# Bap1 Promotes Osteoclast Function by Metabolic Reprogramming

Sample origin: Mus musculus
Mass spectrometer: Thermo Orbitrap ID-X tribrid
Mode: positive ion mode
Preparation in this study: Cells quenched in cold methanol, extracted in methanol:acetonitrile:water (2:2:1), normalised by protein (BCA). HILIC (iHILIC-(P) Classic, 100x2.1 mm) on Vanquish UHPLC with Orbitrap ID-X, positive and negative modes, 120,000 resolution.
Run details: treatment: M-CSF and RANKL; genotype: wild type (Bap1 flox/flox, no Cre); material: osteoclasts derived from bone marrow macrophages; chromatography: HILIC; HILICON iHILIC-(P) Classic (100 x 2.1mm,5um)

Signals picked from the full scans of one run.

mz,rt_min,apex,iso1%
382.796,12.08,9.5e3,-
126.077,12.15,7.6e3,-
132.056,12.15,6.4e3,-
236.909,12.18,4.6e4,-
258.891,12.18,4.1e4,-
252.883,12.18,9.7e3,-
165.113,12.18,5.7e3,-
138.091,12.21,1.9e5,-
176.971,12.21,1.8e5,-
212.095,12.21,1.7e5,-
146.980,12.21,1.4e5,-
198.953,12.21,7.2e4,-
102.128,12.21,5.2e4,-
274.865,12.21,1.7e4,-
112.112,12.21,1.4e4,-
93.040,12.21,5.8e3,-
123.055,12.24,1.7e5,-
146.165,12.24,8.5e4,-
171.113,12.27,5.0e4,-
138.091,12.30,2.0e5,-
296.847,12.30,1.8e4,-
207.124,12.30,1.1e4,-
129.139,12.30,9.7e3,-
104.037,12.30,8.7e3,-
176.093,12.34,6.2e4,-
90.091,12.34,3.3e4,-
318.829,12.34,1.4e4,-
103.956,12.34,1.1e4,-
146.165,12.37,7.6e4,-
212.095,12.40,2.0e5,-
144.928,12.40,8.1e4,-
171.113,12.40,5.9e4,-
233.915,12.40,2.6e4,-
141.114,12.40,2.1e4,-
148.087,12.40,9.0e3,-
478.819,12.40,8.5e3,-
218.186,12.40,6.2e3,-
146.980,12.43,1.6e5,4
92.037,12.43,1.3e5,-
604.384,12.43,1.2e4,38
456.837,12.43,1.1e4,-
247.167,12.43,7.5e3,-
132.077,12.47,1.6e4,-
202.924,12.47,6.9e3,-
158.165,12.47,5.7e3,-
198.953,12.50,6.3e4,-
235.913,12.50,2.4e4,-
151.097,12.50,1.1e4,-
136.062,12.53,5.2e4,-
326.873,12.53,9.5e3,-
370.863,12.53,6.5e3,-
484.827,12.53,6.3e3,-
111.080,12.56,6.5e3,-
171.113,12.59,5.9e4,-
180.138,12.59,5.9e3,-
220.935,12.66,1.1e5,-
264.899,12.66,4.9e4,-
286.881,12.66,2.5e4,-
97.065,12.66,8.2e3,-
202.924,12.66,8.0e3,-
274.274,12.66,6.1e3,-
102.128,12.69,5.6e4,-
136.062,12.69,5.4e4,-
237.911,12.69,5.6e3,-
462.845,12.72,1.8e4,-
228.196,12.72,1.5e4,16
171.113,12.79,5.9e4,-
83.060,12.79,4.3e4,-
115.087,12.82,7.2e4,-
176.093,12.82,6.3e4,-
124.087,12.82,4.1e4,9
440.863,12.82,2.8e4,-
194.104,12.82,1.0e4,-
107.060,12.82,7.2e3,-
202.925,12.85,9.8e3,-
102.128,12.88,5.1e4,-
104.071,12.88,2.2e4,-
198.953,12.95,8.0e4,-
98.071,12.95,1.1e4,-
342.876,12.95,5.6e3,-
320.894,12.98,9.0e3,-
230.140,12.98,6.2e3,-
83.060,13.01,3.5e4,-
638.809,13.01,6.5e3,-
102.128,13.04,5.3e4,-
616.827,13.04,9.1e3,-
136.062,13.11,6.5e4,-
434.855,13.11,1.0e4,-
188.176,13.30,2.4e4,-
173.478,13.33,1.1e4,-
103.956,13.33,7.5e3,-
171.149,13.37,8.1e3,-
92.037,13.43,9.3e4,-
198.953,13.43,8.4e4,-
194.085,13.43,1.1e4,-
202.924,13.43,9.5e3,-
136.062,13.46,6.2e4,-
102.128,13.46,6.0e4,-
131.118,13.46,5.0e4,-
83.060,13.46,3.8e4,-
